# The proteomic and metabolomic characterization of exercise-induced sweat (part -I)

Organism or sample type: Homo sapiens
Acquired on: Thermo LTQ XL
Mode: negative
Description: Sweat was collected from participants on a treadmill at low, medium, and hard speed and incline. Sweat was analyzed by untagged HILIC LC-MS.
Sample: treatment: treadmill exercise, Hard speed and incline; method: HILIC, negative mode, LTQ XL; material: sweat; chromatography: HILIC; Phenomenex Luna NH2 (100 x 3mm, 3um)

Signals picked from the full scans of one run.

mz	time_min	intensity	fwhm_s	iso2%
180.034	0.66	5.3e4	1	-
180.879	0.66	5.1e4	1	-
207.013	0.66	3.8e4	1	-
115.004	0.67	8.1e4	3	-
146.966	0.67	3.0e5	3	-
129.020	0.67	3.1e4	3	-
107.994	0.68	1.3e5	3	-
124.985	0.69	1.6e5	3	-
133.992	0.72	4.0e4	3	-
100.962	0.72	3.0e4	2	-
137.036	0.78	7.3e6	3	-
218.960	0.78	3.2e5	3	-
272.945	0.79	4.2e4	3	-
216.962	0.79	3.0e5	3	-
270.947	0.81	4.8e4	7	-
272.943	0.84	4.1e4	2	-
236.941	0.84	7.5e4	2	-
238.939	0.84	7.0e4	2	-
315.036	0.85	4.9e4	3	-
126.923	0.86	5.7e5	2	-
124.925	0.86	5.7e5	2	-
137.025	0.86	9.4e4	1	-
157.015	0.87	2.4e6	3	-
113.025	0.87	1.4e6	3	-
131.036	0.87	3.1e5	1	-
103.004	0.87	1.2e5	4	-
112.017	0.88	7.4e4	2	-
117.056	0.88	2.0e5	3	-
247.042	0.89	4.3e4	2	-
129.056	0.90	2.4e5	4	-
128.960	0.90	3.2e4	5	-
115.041	0.90	3.8e5	3	-
209.067	0.90	7.1e4	3	-
193.054	0.90	4.6e4	3	-
100.961	0.91	7.3e4	7	-
106.042	0.91	3.1e5	5	-
257.070	0.91	8.2e4	3	-
135.031	0.91	5.9e4	4	-
171.067	0.92	5.8e4	2	-
199.038	0.92	5.9e4	4	-
117.020	0.93	4.7e6	2	1
147.030	0.95	8.0e4	3	-
199.038	0.98	3.0e4	2	-
103.041	1.01	1.1e5	3	-
128.960	1.05	4.3e4	2	-
202.109	1.07	7.7e4	5	-
151.027	1.07	4.3e4	4	-
205.023	1.11	4.8e4	2	-
184.045	1.12	1.1e5	3	-
137.036	1.14	1.4e7	3	-
183.042	1.14	1.5e6	2	-
188.046	1.15	1.1e5	3	-
186.046	1.15	4.2e5	3	-
173.013	1.16	5.3e5	3	-
175.010	1.16	1.6e5	3	-
187.042	1.16	1.8e6	3	-
227.068	1.17	6.6e5	4	-
221.013	1.17	1.5e5	2	-
188.093	1.17	1.4e5	2	-
195.812	1.20	2.3e5	4	-
197.809	1.20	2.3e5	3	-
135.030	1.20	1.3e7	5	-
199.805	1.21	1.5e5	3	-
106.042	1.21	3.4e5	2	-
179.057	1.21	6.8e6	3	-
136.034	1.21	5.9e5	5	-
125.002	1.22	3.5e6	11	-
187.042	1.22	1.5e6	2	-
126.999	1.22	1.1e6	11	-
186.046	1.22	3.3e5	1	-
183.042	1.26	7.9e4	3	-
108.920	1.34	3.4e4	2	-
133.015	1.36	8.3e4	11	-
193.979	1.36	4.4e4	1	-
215.033	1.37	2.9e5	7	-
217.030	1.38	9.5e4	5	-
197.975	1.40	2.8e4	2	-
173.013	1.42	1.6e5	8	-
186.822	1.42	3.5e4	2	-
128.978	1.42	2.8e4	2	-
144.970	1.43	1.6e5	12	-
127.944	1.43	6.1e4	8	-
354.985	1.43	4.9e4	2	-
247.041	1.43	3.6e4	6	-
299.987	1.43	3.1e4	1	-
197.974	1.44	6.1e4	6	-
464.988	1.44	3.1e4	2	-
175.010	1.45	4.7e4	5	-
142.973	1.46	4.2e5	12	-
106.923	1.47	5.1e4	12	-
303.980	1.47	5.6e4	7	-
186.822	1.47	2.5e4	2	-
186.814	1.48	3.7e4	4	-
409.982	1.48	3.6e4	1	-
108.920	1.49	5.3e4	12	-
248.979	1.49	5.1e4	3	-
166.009	1.50	3.3e4	2	-
116.004	1.50	2.9e4	4	-
123.950	1.50	1.5e5	5	-
195.976	1.50	1.1e5	10	-
407.986	1.50	4.8e4	4	-
246.982	1.51	2.6e4	2	-
248.980	1.52	4.1e4	1	-
126.981	1.53	7.1e4	14	-
354.987	1.53	6.0e4	6	-
164.012	1.55	1.3e5	6	-
107.994	1.55	6.1e4	10	-
462.990	1.55	4.3e4	8	-
407.988	1.56	4.7e4	2	-
301.984	1.56	6.8e4	5	-
175.010	1.56	4.0e4	3	-
140.976	1.57	4.5e5	12	-
125.947	1.57	1.3e5	12	-
356.983	1.57	6.3e4	6	-
409.986	1.57	5.7e4	5	-
411.985	1.57	4.3e4	4	-
166.009	1.57	3.7e4	3	-
250.977	1.57	3.5e4	1	-
116.004	1.57	3.0e4	1	-
193.979	1.57	7.4e4	2	-
248.081	1.58	8.5e4	1	-
132.031	1.58	7.3e4	7	-
115.004	1.59	7.8e4	3	-
133.015	1.59	1.1e6	3	-
129.040	1.59	3.2e4	3	-
231.033	1.60	5.1e4	2	-
102.957	1.60	3.3e4	3	-
117.020	1.60	8.4e4	23	-
102.020	1.60	3.3e4	2	-
160.062	1.60	5.1e4	2	-
128.036	1.61	5.1e5	8	-
247.042	1.61	6.2e4	5	-
183.041	1.63	4.2e4	5	-
138.039	1.63	2.6e4	3	-
187.042	1.65	1.4e5	9	-
186.046	1.65	4.8e4	5	-
227.104	1.67	3.8e5	4	-
265.078	1.68	7.3e4	4	-
135.030	1.68	4.6e5	37	-
263.081	1.68	2.0e5	4	-
100.961	1.69	3.6e4	6	-
228.107	1.69	4.7e4	2	-
129.056	1.69	2.8e4	3	-
247.042	1.72	4.6e4	3	-
129.056	1.74	3.9e4	1	-
175.025	1.76	1.0e6	5	-
351.058	1.76	4.0e4	2	-
157.015	1.78	9.3e4	4	-
113.025	1.78	2.3e4	2	-
128.960	1.80	3.0e4	2	-
100.961	1.85	4.2e4	7	-
160.062	1.88	2.9e4	3	-
190.073	1.90	5.6e4	3	-
140.049	1.92	4.2e4	5	-
257.070	1.94	2.6e4	4	-
186.807	1.96	3.0e4	2	-
137.010	1.96	3.2e4	1	-
129.057	1.96	2.6e4	1	-
146.046	1.97	5.8e4	4	-
152.987	1.97	2.8e4	3	-
186.801	2.00	2.9e4	1	-
128.960	2.01	3.2e4	3	-
186.808	2.02	3.0e4	1	-
247.041	2.03	4.7e4	13	-
101.025	2.06	2.8e4	2	-
145.015	2.06	1.3e5	3	-
129.057	2.06	2.5e4	1	-
105.020	2.09	6.1e4	4	-
128.960	2.09	2.7e4	2	-
257.070	2.11	3.3e4	2	-
229.156	2.14	8.6e4	8	-
247.042	2.17	3.8e4	5	-
247.042	2.21	4.8e4	5	-
129.056	2.22	3.4e4	4	-
186.804	2.22	3.2e4	2	-
100.961	2.24	4.7e4	13	-
186.788	2.24	3.2e4	2	-
257.071	2.25	3.4e4	1	-
176.057	2.30	4.0e4	3	-
124.008	2.31	9.5e4	5	-
129.056	2.32	2.3e4	1	-
257.070	2.33	3.6e4	2	-
186.797	2.33	2.9e4	2	-
100.961	2.34	4.1e4	7	-
128.960	2.37	3.2e4	2	-
133.015	2.38	2.8e4	6	-
129.056	2.41	3.6e4	3	-
257.070	2.42	3.6e4	5	-
186.804	2.43	2.6e4	2	-
146.046	2.44	3.1e5	4	-
247.042	2.49	4.3e4	8	-
257.070	2.49	3.7e4	9	-
128.960	2.54	3.5e4	4	-
199.073	2.55	6.2e4	4	-
186.809	2.55	2.6e4	2	-
209.096	2.59	2.9e4	6	-
167.022	2.61	1.3e5	6	-
128.960	2.65	3.2e4	2	-
128.036	2.65	2.2e4	2	-
129.056	2.76	3.6e4	7	-
128.960	2.78	3.5e4	5	-
186.813	2.78	2.9e4	1	-
249.038	2.82	6.5e4	5	-
257.071	2.82	6.2e4	4	-
186.800	2.82	3.2e4	3	-
193.054	2.84	3.8e4	5	-
128.960	2.84	3.7e4	2	-
247.042	2.84	1.5e5	4	-
133.015	2.90	4.9e4	10	-
340.108	2.91	7.3e4	8	-
279.061	2.93	1.1e5	7	-
258.083	2.93	9.8e4	6	-
128.036	2.95	2.5e7	6	-
174.041	2.95	1.0e6	6	-
257.079	2.95	9.1e5	5	-
134.050	2.95	6.6e4	7	-
166.009	2.95	4.3e4	1	-
196.023	2.97	7.2e4	10	-
128.053	2.99	5.1e4	3	-
129.056	2.99	3.3e4	1	-
164.013	3.01	1.3e5	13	-
186.799	3.01	3.6e4	4	-
133.015	3.02	3.5e4	4	-
166.009	3.03	3.7e4	2	-
100.961	3.04	6.3e4	15	-
186.804	3.08	3.1e4	2	-
137.008	3.08	3.1e4	2	-
247.041	3.11	7.1e4	6	-
128.960	3.12	2.7e4	2	-
186.797	3.15	3.2e4	1	-
186.812	3.16	3.1e4	1	-
257.071	3.19	4.0e4	9	-
193.054	3.19	2.3e4	2	-
186.820	3.22	3.3e4	2	-
186.799	3.25	3.4e4	2	-
129.056	3.26	3.1e4	6	-
186.816	3.30	4.1e4	2	-
186.798	3.32	3.4e4	2	-
186.793	3.35	3.0e4	2	-
186.809	3.38	3.8e4	2	-
100.961	3.40	4.5e4	15	-
128.960	3.41	3.2e4	11	-
257.070	3.42	8.4e4	9	-
249.037	3.42	3.4e4	3	-
247.042	3.42	7.7e4	10	-
154.058	3.45	8.5e4	4	-
193.054	3.45	4.0e4	7	-
129.056	3.47	3.5e4	10	-
186.803	3.54	3.0e4	1	-
154.058	3.56	3.8e4	1	-
193.054	3.56	2.2e4	2	-
129.056	3.57	2.8e4	3	-
186.809	3.58	3.1e4	1	-
193.054	3.62	3.0e4	2	-
129.056	3.64	2.6e4	4	-
186.807	3.74	3.3e4	2	-
214.919	3.78	6.0e4	18	-
186.830	3.82	2.9e4	2	-
296.883	3.83	1.8e5	20	-
128.960	3.85	4.4e6	29	-
215.068	3.86	5.8e4	3	-
186.804	3.87	3.0e4	2	-
298.881	3.87	4.8e4	12	-
115.005	3.87	3.2e4	2	-
172.986	3.88	4.6e4	23	-
212.922	3.89	3.9e5	26	-
380.845	3.92	6.5e4	9	-
129.056	3.94	3.2e4	2	-
118.931	3.96	4.5e4	31	-
129.963	3.97	1.1e5	22	-
130.958	3.98	3.5e5	27	-
380.845	3.99	6.1e4	8	-
298.881	4.05	3.8e4	2	-
380.841	4.08	4.4e4	3	-
298.882	4.09	3.4e4	1	-
380.842	4.12	4.0e4	3	-
172.986	4.15	3.9e4	3	-
129.057	4.15	2.8e4	3	-
137.009	4.19	2.5e4	1	-
137.036	4.24	3.6e4	3	-
186.814	4.27	2.9e4	1	-
137.036	4.28	3.8e4	4	-
137.036	4.35	3.9e4	10	-
129.056	4.36	2.9e4	3	-
129.056	4.45	2.4e4	3	-
196.947	4.46	4.4e4	3	-
112.996	4.52	7.9e4	2	-
384.936	4.55	3.4e5	19	-
249.965	4.55	7.4e4	17	-
112.996	4.56	1.2e5	10	-
186.805	4.57	4.7e4	3	-
102.957	4.58	5.4e4	7	-
316.949	4.59	6.3e5	20	-
128.036	4.61	4.8e4	4	-
452.923	4.62	2.2e5	18	-
520.911	4.64	1.4e5	17	-
157.012	4.64	1.2e5	15	-
186.804	4.64	4.5e4	2	-
112.986	4.66	1.6e7	26	1
180.974	4.66	2.2e6	21	-
248.961	4.66	1.4e6	22	-
102.957	4.68	4.3e4	1	-
181.977	4.72	9.2e4	16	-
112.996	4.77	8.2e4	7	-
186.795	4.81	2.9e4	1	-
128.036	4.81	3.1e4	2	-
102.957	4.82	4.3e4	7	-
137.036	4.87	3.2e4	2	-
112.996	4.88	4.7e4	2	-
128.036	4.93	3.1e4	1	-
129.056	4.94	3.1e4	1	-
102.957	4.95	3.4e4	2	-
129.056	5.00	2.8e4	3	-
137.036	5.00	2.6e4	2	-
186.791	5.02	2.7e4	1	-
128.036	5.06	3.3e4	7	-
128.960	5.10	1.3e5	31	-
129.056	5.11	3.2e4	5	-
137.009	5.11	2.6e4	1	-
128.036	5.13	4.1e4	5	-
137.036	5.13	2.7e4	2	-
114.990	5.13	2.9e4	2	-
186.039	5.24	4.4e4	11	-
137.036	5.30	2.6e4	3	-
129.056	5.31	3.0e4	9	-
128.036	5.34	4.5e4	3	-
186.801	5.34	3.2e4	3	-
128.036	5.37	2.8e4	2	-
186.794	5.38	3.9e4	2	-
129.056	5.40	2.6e4	2	-
186.816	5.42	2.4e4	1	-
248.961	5.45	3.2e4	6	-
166.015	5.46	2.7e4	2	-
118.051	5.47	2.4e5	16	-
123.062	5.47	1.0e5	7	-
128.036	5.47	4.5e4	5	-
113.990	5.48	3.9e4	4	-
257.070	5.48	6.8e4	5	-
129.056	5.48	3.0e4	3	-
186.796	5.48	2.3e4	2	-
193.054	5.49	4.9e4	5	-
186.811	5.53	3.0e4	2	-
128.036	5.53	3.2e4	2	-
186.792	5.55	3.3e4	2	-
121.030	5.57	3.0e4	2	-
128.036	5.57	3.8e4	6	-
137.036	5.58	2.9e4	3	-
186.802	5.58	2.6e4	2	-
186.811	5.61	3.5e4	1	-
129.057	5.61	3.1e4	1	-
186.792	5.63	2.8e4	3	-
113.990	5.65	3.1e4	4	-
137.036	5.66	2.3e4	3	-
128.036	5.69	3.4e4	5	-
248.960	5.69	2.8e4	5	-
129.056	5.74	3.6e4	10	-
257.070	5.76	2.8e4	2	-
186.831	5.76	2.1e4	1	-
137.036	5.78	2.7e4	4	-
231.060	5.80	7.7e4	5	-
172.023	5.80	1.9e5	6	-
104.036	5.81	2.4e6	5	-
108.043	5.81	1.9e5	5	-
150.042	5.81	5.1e4	4	-
131.047	5.81	2.5e5	3	-
199.034	5.82	4.0e4	2	-
186.811	5.83	2.9e4	2	-
137.036	5.83	3.6e4	4	-
128.036	5.84	4.5e4	4	-
145.063	5.84	6.2e4	3	-
113.990	5.92	2.7e4	1	-
257.070	5.94	4.4e4	4	-
128.036	5.94	4.7e4	4	-
180.974	5.95	3.3e4	11	-
121.030	5.97	3.6e4	1	-
186.810	5.97	2.6e4	3	-
137.036	5.99	3.6e4	3	-
129.056	6.06	3.6e4	9	-
186.800	6.07	3.1e4	2	-
128.036	6.09	3.7e4	5	-
265.094	6.10	4.4e4	2	-
121.030	6.10	2.7e4	3	-
121.030	6.19	2.9e4	4	-
128.036	6.20	3.9e4	6	-
129.056	6.21	3.0e4	1	-
174.041	6.24	8.0e4	2	-
129.056	6.25	2.9e4	2	-
121.030	6.29	3.3e4	2	-
137.010	6.30	2.3e4	1	-
129.056	6.30	3.6e4	6	-
242.076	6.32	7.6e4	4	-
174.089	6.32	2.8e6	3	-
131.083	6.32	2.1e5	3	-
349.185	6.32	1.7e5	3	-
123.061	6.33	3.6e4	4	-
128.036	6.33	3.3e4	4	-
220.095	6.34	1.6e5	3	-
186.823	6.38	2.9e4	5	-
123.062	6.40	2.2e4	1	-
175.073	6.40	3.9e4	3	-
